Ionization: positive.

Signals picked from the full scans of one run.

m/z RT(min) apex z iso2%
265.190 4.59 3.2e3 - -
221.023 4.59 2.0e3 - -
215.924 4.60 2.5e3 - -
307.937 4.60 2.0e3 - -
627.535 4.61 3.7e3 1 -
289.927 4.61 2.5e3 - -
217.101 4.61 2.4e3 - -
245.914 4.62 2.6e3 - -
262.050 4.62 2.0e3 - -
223.987 4.62 2.0e3 - -
367.136 4.62 8.0e3 - -
400.274 4.62 2.2e3 - -
165.985 4.63 2.4e3 - -
221.020 4.63 2.4e3 - -
233.077 4.63 2.3e3 - -
260.922 4.63 2.3e3 - -
250.177 4.64 8.1e3 - -
627.529 4.64 3.6e3 - -
787.600 4.64 2.8e3 - -
759.563 4.64 2.7e3 - -
463.260 4.64 2.6e3 - -
189.961 4.64 2.3e3 - -
83.015 4.64 2.2e3 - -
126.992 4.65 6.2e3 - -
302.927 4.65 2.6e3 - -
261.110 4.65 5.0e3 - -
169.975 4.65 3.0e3 - -
247.891 4.65 2.2e3 - -
119.068 4.66 2.6e3 - -
344.875 4.66 2.5e3 - -
172.169 4.66 2.4e3 - -
242.107 4.66 2.9e3 - -
216.086 4.67 2.5e3 - -
280.095 4.67 2.4e3 - -
301.073 4.67 5.3e3 - -
761.586 4.67 4.2e3 - -
236.070 4.67 2.4e3 - -
362.192 4.68 4.7e3 - -
217.104 4.68 2.8e3 - -
236.999 4.68 7.1e3 - -
